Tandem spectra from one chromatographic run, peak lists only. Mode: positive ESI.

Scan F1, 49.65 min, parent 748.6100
msms <- data.frame(mz = c(184.0376, 185.0258, 364.2551, 186.0175, 385.2807, 730.5225),
  int = c(100, 24, 20, 9, 8, 5))

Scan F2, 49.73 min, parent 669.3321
msms <- data.frame(mz = c(295.2548, 652.3804, 613.4908, 651.7126, 339.9232, 650.6787, 612.4339, 557.3158, 277.2362, 283.2307, 544.6771, 595.3873, 529.4530, 311.3115, 611.5639, 585.5070, 284.2532, 545.5176, 387.3071),
  int = c(100, 77, 69, 62, 34, 21, 15, 13, 10, 8, 7, 7, 7, 6, 6, 5, 5, 5, 5))

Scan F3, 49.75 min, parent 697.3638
msms <- data.frame(mz = c(323.3052, 680.3024, 339.9663, 305.3016),
  int = c(100, 78, 19, 15))

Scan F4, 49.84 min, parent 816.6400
msms <- data.frame(mz = c(184.0331, 185.0179, 631.6419, 432.3868, 757.5833, 186.0367),
  int = c(100, 21, 11, 9, 7, 6))

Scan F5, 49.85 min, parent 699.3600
msms <- data.frame(mz = c(682.2869, 323.3326, 325.3206, 324.3177, 341.9907, 341.0398, 340.0538),
  int = c(100, 55, 39, 23, 12, 8, 6))

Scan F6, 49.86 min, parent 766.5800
msms <- data.frame(mz = c(625.5422, 378.2695, 389.3031, 184.0178, 406.3058, 748.6146, 707.5221, 611.5854, 392.2966, 626.2400, 185.0288, 361.2645),
  int = c(100, 100, 44, 43, 20, 18, 10, 7, 5, 5, 4, 4))

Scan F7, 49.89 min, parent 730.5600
msms <- data.frame(mz = c(184.0730, 338.2765, 339.2798, 337.2733, 393.2951),
  int = c(100, 22, 14, 14, 4))

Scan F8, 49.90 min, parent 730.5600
msms <- data.frame(mz = c(393.2932, 392.3102, 394.2921, 589.5990, 712.5989, 338.2637, 184.0091, 391.2698, 339.2651, 337.2676, 390.2897, 365.2845, 366.2749),
  int = c(100, 74, 64, 47, 34, 25, 23, 19, 18, 14, 11, 6, 5))

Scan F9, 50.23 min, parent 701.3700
msms <- data.frame(mz = c(684.3738, 325.3233, 324.3193, 683.7260, 364.2769, 323.3247, 365.2592, 342.0322, 307.2827, 342.9745, 645.5114, 326.3409, 184.0465, 306.3661, 327.3674, 682.6908, 338.3441, 337.2775, 305.2915),
  int = c(100, 66, 40, 26, 21, 21, 16, 15, 12, 10, 10, 8, 8, 7, 7, 6, 5, 4, 4))

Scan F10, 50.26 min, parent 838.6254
msms <- data.frame(mz = c(653.6002, 184.0404, 778.6225, 779.6945),
  int = c(100, 94, 11, 4))

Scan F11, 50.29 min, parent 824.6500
msms <- data.frame(mz = c(184.0416, 683.6565, 185.0045, 807.5923),
  int = c(100, 16, 11, 5))

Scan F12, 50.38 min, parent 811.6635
msms <- data.frame(mz = c(184.0379, 751.5815, 752.5790, 793.7055, 627.5980, 628.5759),
  int = c(100, 49, 36, 17, 8, 7))

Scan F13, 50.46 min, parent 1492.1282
msms <- data.frame(mz = c(746.7163, 760.5921, 732.6508, 605.6455, 774.7502, 720.7194, 758.7235, 704.8192, 788.7522, 747.8028, 745.6614, 786.6611, 734.6296, 748.5758, 772.7582, 943.7494, 915.7128, 929.8867, 789.7236, 802.7737),
  int = c(100, 88, 62, 24, 13, 12, 9, 8, 8, 7, 6, 6, 6, 5, 5, 5, 4, 4, 4, 4))

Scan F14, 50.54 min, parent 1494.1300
msms <- data.frame(mz = c(734.6343, 760.6531, 788.6528, 762.7186, 706.6910, 732.6208, 761.7201, 748.6660, 747.7798, 774.6844, 746.6464, 733.6512, 1435.2003, 720.7275, 943.8014, 789.7239, 802.7334, 775.7444, 773.7616, 917.7981, 776.6475),
  int = c(100, 87, 33, 32, 29, 22, 21, 20, 19, 16, 15, 11, 11, 8, 8, 6, 5, 5, 5, 5, 4))

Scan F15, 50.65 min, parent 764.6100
msms <- data.frame(mz = c(184.0729, 185.0766, 186.0773),
  int = c(100, 23, 12))

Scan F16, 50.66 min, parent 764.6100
msms <- data.frame(mz = c(184.0391, 185.0258, 186.0317, 623.5545, 378.3067),
  int = c(100, 31, 13, 12, 7))

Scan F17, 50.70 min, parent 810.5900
msms <- data.frame(mz = c(751.6035, 184.0269, 627.6044, 655.6122, 625.5728, 750.6550, 669.6290, 752.6617, 184.9163),
  int = c(100, 70, 19, 10, 9, 8, 7, 6, 4))

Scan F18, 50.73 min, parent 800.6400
msms <- data.frame(mz = c(184.0294, 185.0172, 757.5825, 185.9965, 659.6023),
  int = c(100, 16, 15, 5, 4))

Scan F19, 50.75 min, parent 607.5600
msms <- data.frame(mz = c(551.3688, 266.2409, 265.2431, 495.2918, 267.2509, 268.2549),
  int = c(100, 13, 12, 8, 7, 5))

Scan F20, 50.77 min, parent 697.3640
msms <- data.frame(mz = c(323.3202, 680.3043, 340.0245, 305.3382),
  int = c(100, 76, 25, 17))

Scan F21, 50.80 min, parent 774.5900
msms <- data.frame(mz = c(184.0482, 633.6154, 390.2981, 731.5292, 185.0408),
  int = c(100, 34, 13, 11, 9))

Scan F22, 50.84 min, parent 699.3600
msms <- data.frame(mz = c(682.2524, 323.3311, 325.2895, 324.2934, 305.3245, 342.0409, 340.0769, 307.2916, 341.0572),
  int = c(100, 68, 33, 26, 14, 13, 10, 8, 4))

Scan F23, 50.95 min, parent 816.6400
msms <- data.frame(mz = c(184.0464, 631.6234, 185.0262, 757.6019, 186.0289),
  int = c(100, 30, 22, 14, 5))

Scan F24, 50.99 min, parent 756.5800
msms <- data.frame(mz = c(184.0730, 364.2917, 363.2888, 365.2951, 393.2951, 295.3182, 294.3153, 95.0855, 392.2930, 146.9817, 394.2970, 109.1010),
  int = c(100, 40, 24, 23, 10, 8, 7, 7, 6, 6, 5, 4))

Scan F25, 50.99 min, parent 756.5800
msms <- data.frame(mz = c(393.3076, 392.3093, 394.2844, 364.2874, 738.6107, 365.2881, 615.6112, 363.2953, 697.5496, 184.0192, 366.2571),
  int = c(100, 66, 57, 41, 33, 30, 28, 18, 17, 11, 5))

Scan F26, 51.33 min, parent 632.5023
msms <- data.frame(mz = c(503.2458, 615.4816, 559.1870, 614.6469, 447.1697, 293.2643, 265.2321, 577.4508, 613.6364, 341.2693, 347.2791, 342.3035, 291.2091, 557.5870, 349.3463, 264.2375, 266.2571, 391.2650, 294.3155, 597.5206, 321.2655, 596.7473, 275.3102, 576.7664, 616.3936, 292.1983, 191.2429, 348.3470),
  int = c(100, 57, 49, 40, 34, 29, 27, 23, 19, 17, 15, 14, 11, 10, 10, 10, 9, 8, 8, 7, 6, 6, 5, 5, 4, 4, 4, 4))

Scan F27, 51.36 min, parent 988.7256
msms <- data.frame(mz = c(970.8745, 689.8569, 971.8132, 960.5372, 646.9445, 952.8964, 604.1089, 602.7743, 722.5856, 953.8113, 512.8511, 716.0353, 826.9114, 665.3016, 605.7143, 864.7778, 350.2811, 264.2582, 923.5452, 821.6827, 972.4269, 659.7323, 513.4915, 747.7217, 343.1934, 938.2473, 597.5034, 475.5048),
  int = c(100, 20, 19, 19, 18, 18, 17, 15, 14, 12, 10, 10, 10, 9, 9, 8, 8, 8, 8, 8, 8, 7, 7, 7, 7, 6, 6, 6))

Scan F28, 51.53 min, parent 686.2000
msms <- data.frame(mz = c(361.0255, 359.0278, 360.0279, 357.0667, 355.0694, 341.0166, 343.0148, 225.0426, 149.0446, 221.0840, 431.0843, 285.0091, 342.0183, 356.0690, 239.0943, 429.0876, 299.0605, 287.0063, 91.0575, 223.0797, 281.0515, 167.0550, 241.0910, 430.0882, 222.0844, 402.9793, 286.0105, 227.0378),
  int = c(100, 90, 55, 48, 44, 42, 42, 41, 40, 37, 26, 26, 23, 22, 20, 16, 14, 13, 13, 13, 11, 11, 11, 10, 10, 9, 9, 9))

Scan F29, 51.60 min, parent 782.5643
msms <- data.frame(mz = c(723.5702, 184.0293, 641.6186, 599.5412, 393.3188, 627.5867, 392.3001, 394.2916, 764.6482, 390.3200),
  int = c(100, 48, 27, 19, 7, 7, 6, 4, 4, 4))

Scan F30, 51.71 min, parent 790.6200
msms <- data.frame(mz = c(184.0572, 605.6046, 185.0415, 649.6015, 186.0476),
  int = c(100, 36, 24, 13, 7))

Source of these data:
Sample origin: Homo sapiens
Mass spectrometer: LTQ Orbitrap Velos
Preparation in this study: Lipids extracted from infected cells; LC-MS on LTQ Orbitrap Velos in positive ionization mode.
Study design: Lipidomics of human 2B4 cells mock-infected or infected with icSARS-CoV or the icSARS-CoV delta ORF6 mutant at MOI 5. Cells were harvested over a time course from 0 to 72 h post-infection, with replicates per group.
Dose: MOI 5
Strain: 2B4
Method: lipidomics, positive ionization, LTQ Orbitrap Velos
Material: cells
Time: 48 h post-infection
Treatment: icSARS-CoV delta ORF6 mutant infection
Dataset: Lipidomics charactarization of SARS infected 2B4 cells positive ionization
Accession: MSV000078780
